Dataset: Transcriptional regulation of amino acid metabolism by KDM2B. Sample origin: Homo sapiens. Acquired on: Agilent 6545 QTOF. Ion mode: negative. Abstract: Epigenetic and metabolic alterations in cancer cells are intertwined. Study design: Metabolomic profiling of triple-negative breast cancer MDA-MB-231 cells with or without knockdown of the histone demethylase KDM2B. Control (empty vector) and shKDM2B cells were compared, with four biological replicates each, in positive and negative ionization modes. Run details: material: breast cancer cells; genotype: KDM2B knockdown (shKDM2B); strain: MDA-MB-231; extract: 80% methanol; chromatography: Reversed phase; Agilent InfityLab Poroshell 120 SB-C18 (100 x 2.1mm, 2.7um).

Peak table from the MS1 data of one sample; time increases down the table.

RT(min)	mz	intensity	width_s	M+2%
1.64	1096.2676	5.6e4	3	-
1.64	102.0182	5.1e4	6	-
1.66	130.0495	3.0e5	4	-
1.66	920.7463	2.7e5	3	-
1.66	484.0192	2.3e5	6	-
1.66	667.1332	1.9e5	6	-
1.66	336.0505	1.9e5	6	-
1.66	305.0868	1.7e5	4	-
1.66	370.0557	1.6e5	5	-
1.66	611.1448	1.4e5	3	-
1.66	254.0776	1.1e5	5	-
1.66	321.0627	9.6e4	4	-
1.66	1109.2453	9.5e4	3	-
1.66	595.1508	7.4e4	6	-
1.66	210.0878	5.5e4	5	-
1.66	392.0341	4.3e4	3	-
1.67	320.0549	1.6e5	6	-
1.67	249.0551	1.4e5	5	-
1.67	969.6854	9.6e4	3	-
1.67	814.0775	7.7e4	6	-
1.67	815.6461	7.1e4	3	-
1.67	661.1462	6.6e4	4	-
1.67	292.0603	5.2e4	3	-
1.67	710.0801	4.3e4	7	-
1.68	330.0542	3.0e5	8	-
1.68	503.1073	1.7e5	3	-
1.68	576.0302	1.4e5	5	-
1.68	662.6039	1.3e5	4	-
1.68	419.4456	1.2e5	3	-
1.68	692.1125	1.2e5	5	-
1.68	506.1555	1.1e5	5	-
1.68	744.1286	8.4e4	5	-
1.68	1067.1594	7.2e4	3	-
1.68	221.0468	6.0e4	3	-
1.68	726.1200	5.5e4	5	-
1.68	525.0892	3.7e4	3	-
1.69	248.0227	2.9e5	6	-
1.69	730.0916	2.7e5	6	-
1.69	418.0907	2.0e5	3	-
1.69	708.1092	1.8e5	6	-
1.69	760.0789	1.8e5	6	-
1.69	440.0722	1.6e5	3	-
1.69	752.1334	1.5e5	3	-
1.69	126.9968	1.4e5	4	-
1.69	363.0983	1.1e5	3	-
1.69	584.0448	1.0e5	6	-
1.69	555.1075	9.4e4	4	-
1.69	204.0326	9.0e4	6	-
1.69	286.0540	7.9e4	3	-
1.69	734.1197	7.3e4	6	-
1.69	1013.1488	6.5e4	3	-
1.69	774.1152	6.4e4	4	-
1.69	160.0287	5.0e4	9	-
1.69	87.3342	4.7e4	3	-
1.70	159.0456	2.9e5	3	-
1.70	172.0286	1.9e5	5	-
1.70	190.0395	1.8e5	5	-
1.70	377.1137	1.4e5	3	-
1.70	164.0376	9.2e4	3	-
1.70	314.1008	7.8e4	8	-
1.70	445.9731	6.1e4	4	-
1.70	242.0276	5.2e4	5	-
1.70	324.0429	4.7e4	9	-
1.70	263.0708	4.6e4	3	-
1.70	162.0476	3.5e4	6	-
1.70	233.9961	3.3e4	5	-
1.71	269.0253	3.0e5	4	-
1.71	720.0592	2.9e5	5	42
1.71	189.0201	2.5e5	8	-
1.71	388.0137	2.1e5	4	-
1.71	258.9966	1.9e5	2	-
1.71	443.9751	1.2e5	3	-
1.71	448.0180	1.1e5	3	-
1.71	313.0513	9.5e4	3	-
1.71	231.9991	8.3e4	3	-
1.71	410.1240	7.8e4	3	-
1.71	337.0129	4.5e4	3	-
1.71	285.0632	4.4e4	4	-
1.72	481.9777	2.5e5	44	-
1.72	224.9988	1.8e5	6	-
1.72	214.9697	9.8e4	4	-
1.72	204.9410	9.1e4	6	-
1.72	244.0504	7.6e4	3	-
1.72	585.9294	6.7e4	4	-
1.72	628.0563	5.3e4	6	-
1.72	266.9419	5.2e4	3	-
1.74	256.0939	2.2e5	4	-
1.74	498.1038	1.5e5	4	-
1.74	542.0676	1.4e5	4	-
1.74	325.0154	1.1e5	3	-
1.74	338.9886	9.4e4	18	-
1.74	152.8825	6.9e4	9	-
1.74	503.9594	4.1e4	19	-
1.74	393.0021	4.0e4	4	-
1.74	463.9994	3.6e4	10	-
1.74	549.9524	3.4e4	11	-
1.75	129.0179	3.1e5	6	-
1.75	520.0862	2.5e5	4	-
1.75	330.9161	6.9e4	5	-
1.75	361.0383	6.7e4	3	-
1.75	854.1289	6.4e4	4	-
1.75	413.0803	5.1e4	5	-
1.75	235.0079	3.8e4	3	-
1.75	603.9650	3.8e4	11	-
1.75	884.0684	3.7e4	4	-
1.76	289.0372	2.6e5	4	-
1.76	287.9948	1.7e5	4	-
1.76	332.9609	1.5e5	5	-
1.76	448.9925	1.3e5	4	-
1.76	408.0111	1.1e5	5	-
1.76	359.0480	1.0e5	3	-
1.76	306.9366	1.0e5	5	-
1.76	328.9182	8.9e4	6	-
1.76	291.0532	8.4e4	4	-
1.76	308.9342	7.4e4	6	-
1.76	619.0371	7.2e4	3	-
1.76	348.9763	7.1e4	5	-
1.76	503.0056	6.2e4	4	-
1.76	286.9338	5.5e4	4	-
1.76	524.9866	5.3e4	4	-
1.76	275.9973	4.8e4	5	-
1.76	421.0030	4.6e4	4	-
1.76	625.9468	4.5e4	12	-
1.76	199.0710	4.2e4	6	-
1.76	102.0182	3.9e4	19	-
1.76	277.0371	3.3e4	5	-
1.77	203.0485	2.8e5	4	-
1.77	216.0191	2.4e5	5	-
1.77	275.0219	1.5e5	4	-
1.77	261.0230	1.5e5	4	-
1.77	293.0318	1.2e5	4	-
1.77	719.9996	9.3e4	4	-
1.77	368.9630	9.2e4	5	-
1.77	99.0072	9.1e4	20	-
1.77	85.0280	7.2e4	6	-
1.77	137.0230	6.2e4	18	-
1.77	263.0215	5.9e4	4	-
1.77	274.0256	5.2e4	4	-
1.77	383.0469	4.8e4	3	-
1.77	264.9518	4.5e4	5	-
1.77	296.9627	4.3e4	4	-
1.77	390.9446	4.2e4	4	-
1.78	364.0814	1.8e5	4	-
1.78	166.0135	5.0e4	6	-
1.78	104.0338	4.0e4	43	-
1.78	305.0303	3.9e4	4	-
1.78	289.9365	3.6e4	5	-
1.78	188.0239	3.3e4	6	-
1.79	115.0023	2.1e5	3	-
1.79	507.1395	1.2e5	4	-
1.79	228.0639	6.3e4	13	-
1.81	243.0618	1.8e5	4	-
1.81	434.1346	1.3e5	4	-
1.81	113.9875	1.0e5	57	-
1.81	170.9432	6.6e4	9	-
1.81	150.8854	6.1e4	12	-
1.81	232.9438	5.1e4	9	-
1.81	238.9312	5.1e4	8	-
1.81	234.8942	4.3e4	11	-
1.81	604.9055	4.2e4	21	-
1.81	119.9455	4.0e4	8	-
1.81	222.9152	3.7e4	10	-
1.82	289.0674	2.5e5	4	-
1.82	302.0993	2.1e5	4	-
1.82	162.8379	1.2e5	14	-
1.82	295.0702	5.0e4	7	-
1.82	682.1397	3.4e4	4	-
1.83	204.0423	2.5e5	3	-
1.83	160.8408	1.4e5	13	-
1.83	150.0549	1.3e5	4	-
1.83	206.0396	7.8e4	3	-
1.83	174.0080	5.4e4	3	-
1.83	122.0234	5.0e4	14	-
1.83	231.0983	4.9e4	5	-
1.83	660.1562	4.4e4	6	-
1.83	214.0712	3.4e4	3	-
1.84	180.9721	1.4e5	10	-
1.84	548.0691	1.0e5	5	36
1.84	554.1242	5.9e4	4	-
1.86	526.0890	2.4e5	4	29
1.86	132.9450	2.3e5	10	-
1.86	500.1186	1.6e5	5	-
1.86	566.1074	1.4e5	4	-
1.86	213.8885	1.1e5	5	-
1.86	588.0891	7.3e4	4	-
1.86	558.0985	6.6e4	4	-
1.86	207.8361	6.3e4	6	-
1.86	215.8857	6.3e4	6	-
1.86	504.1074	6.2e4	6	-
1.86	205.8390	6.2e4	4	-
1.86	136.9085	3.6e4	8	-
1.87	358.0753	9.4e4	4	-
1.87	154.0610	7.2e4	4	-
1.87	198.9167	6.3e4	11	-
1.88	348.0463	1.1e5	5	33
1.88	378.0982	9.5e4	5	-
1.88	144.0337	8.4e4	18	-
1.88	200.0556	5.5e4	8	-
1.88	288.1200	4.3e4	6	-
1.89	253.9808	9.6e4	7	-
